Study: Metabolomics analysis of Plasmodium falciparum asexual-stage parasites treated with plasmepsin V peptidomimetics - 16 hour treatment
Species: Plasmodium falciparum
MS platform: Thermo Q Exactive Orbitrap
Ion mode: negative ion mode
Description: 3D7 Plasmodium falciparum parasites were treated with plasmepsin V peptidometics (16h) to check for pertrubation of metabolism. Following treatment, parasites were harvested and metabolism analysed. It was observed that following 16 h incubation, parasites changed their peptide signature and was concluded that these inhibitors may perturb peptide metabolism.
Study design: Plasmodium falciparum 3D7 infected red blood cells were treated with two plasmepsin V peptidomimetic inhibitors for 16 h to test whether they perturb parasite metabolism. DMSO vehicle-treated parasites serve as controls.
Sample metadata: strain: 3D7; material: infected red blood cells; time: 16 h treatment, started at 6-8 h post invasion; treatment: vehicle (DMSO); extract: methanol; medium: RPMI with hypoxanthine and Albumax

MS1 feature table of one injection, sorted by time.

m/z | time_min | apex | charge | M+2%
607.768 | 15.00 | 6.3e4 | - | -
409.853 | 15.00 | 5.4e4 | - | -
747.680 | 15.00 | 5.1e4 | - | -
105.936 | 15.00 | 5.0e4 | - | -
334.034 | 15.01 | 2.2e5 | - | -
116.974 | 15.03 | 1.1e5 | - | -
160.975 | 15.03 | 7.9e4 | - | -
290.044 | 15.04 | 8.8e4 | - | -
222.885 | 15.04 | 5.6e4 | - | -
284.268 | 15.04 | 5.1e4 | - | -
255.072 | 15.06 | 1.9e5 | 1 | -
371.989 | 15.06 | 7.6e4 | - | -
116.968 | 15.06 | 7.4e4 | - | -
323.029 | 15.09 | 1.1e5 | - | -
243.099 | 15.09 | 1.0e5 | - | -
200.942 | 15.09 | 7.5e4 | - | -
131.036 | 15.09 | 7.4e4 | - | -
496.711 | 15.09 | 5.2e4 | - | -
444.827 | 15.11 | 9.0e4 | - | -
362.881 | 15.11 | 6.2e4 | - | -
247.985 | 15.11 | 4.5e4 | - | -
114.020 | 15.13 | 1.6e5 | - | -
210.029 | 15.13 | 7.2e4 | - | -
308.913 | 15.13 | 7.2e4 | - | -
706.741 | 15.13 | 5.3e4 | - | -
406.871 | 15.14 | 1.7e5 | - | -
233.001 | 15.16 | 6.3e4 | - | -
301.056 | 15.16 | 6.1e4 | - | -
544.783 | 15.16 | 5.6e4 | - | -
668.784 | 15.16 | 4.6e4 | - | -
368.915 | 15.17 | 9.2e4 | - | -
506.827 | 15.17 | 8.2e4 | - | -
583.384 | 15.17 | 8.0e4 | 1 | -
606.783 | 15.17 | 7.1e4 | - | -
644.032 | 15.17 | 7.1e4 | - | -
131.029 | 15.17 | 4.6e4 | - | -
116.945 | 15.19 | 1.2e5 | - | -
468.872 | 15.19 | 5.6e4 | - | -
606.075 | 15.22 | 2.8e5 | 1 | -
346.056 | 15.22 | 6.5e4 | - | -
724.621 | 15.22 | 6.0e4 | - | -
302.534 | 15.22 | 6.0e4 | 2 | -
124.008 | 15.24 | 2.6e5 | - | -
463.978 | 15.25 | 1.8e5 | 1 | -
260.026 | 15.25 | 1.1e5 | - | -
298.994 | 15.27 | 2.7e5 | - | -
182.932 | 15.27 | 8.7e4 | - | -
928.422 | 15.27 | 4.7e4 | - | -
296.979 | 15.29 | 1.5e5 | - | -
936.557 | 15.29 | 5.4e4 | - | -
214.049 | 15.30 | 2.5e5 | - | -
396.935 | 15.30 | 8.5e4 | - | -
258.038 | 15.30 | 8.4e4 | - | -
456.751 | 15.30 | 5.8e4 | - | -
686.667 | 15.30 | 5.0e4 | - | -
607.685 | 15.30 | 4.8e4 | - | -
160.923 | 15.32 | 8.6e4 | - | -
455.752 | 15.32 | 6.8e4 | - | -
487.752 | 15.32 | 6.7e4 | - | -
160.976 | 15.33 | 7.7e4 | - | -
236.886 | 15.33 | 5.8e4 | - | -
294.180 | 15.33 | 4.9e4 | - | -
321.131 | 15.33 | 4.8e4 | - | -
347.040 | 15.35 | 2.9e5 | - | -
384.996 | 15.35 | 7.6e4 | - | -
113.024 | 15.37 | 6.9e4 | - | -
514.683 | 15.38 | 2.2e5 | - | -
614.642 | 15.38 | 1.5e5 | - | -
812.558 | 15.38 | 1.1e5 | - | -
320.844 | 15.38 | 8.3e4 | - | -
687.666 | 15.38 | 7.5e4 | - | -
694.622 | 15.38 | 5.9e4 | - | -
537.730 | 15.40 | 1.4e5 | - | -
616.639 | 15.40 | 4.8e4 | - | -
116.951 | 15.41 | 1.4e5 | - | -
344.859 | 15.41 | 1.0e5 | - | -
116.976 | 15.41 | 8.7e4 | - | -
526.362 | 15.41 | 7.8e4 | - | -
244.903 | 15.43 | 1.7e5 | - | -
160.936 | 15.43 | 1.2e5 | - | -
556.708 | 15.43 | 1.0e5 | 1 | -
625.665 | 15.43 | 9.4e4 | - | -
160.960 | 15.43 | 9.0e4 | - | -
299.865 | 15.43 | 7.8e4 | - | -
378.771 | 15.43 | 7.2e4 | - | -
706.643 | 15.43 | 7.1e4 | - | -
756.623 | 15.43 | 6.4e4 | - | -
526.707 | 15.43 | 6.0e4 | - | -
576.685 | 15.45 | 2.0e5 | - | -
242.895 | 15.45 | 1.8e5 | - | -
160.975 | 15.45 | 9.4e4 | - | -
236.904 | 15.45 | 6.2e4 | - | -
688.665 | 15.45 | 5.2e4 | - | -
496.711 | 15.45 | 4.9e4 | - | -
217.920 | 15.45 | 4.5e4 | - | -
307.115 | 15.46 | 1.4e5 | - | -
116.968 | 15.46 | 1.1e5 | - | -
155.919 | 15.46 | 7.2e4 | - | -
644.643 | 15.46 | 6.5e4 | - | -
775.602 | 15.46 | 5.1e4 | - | -
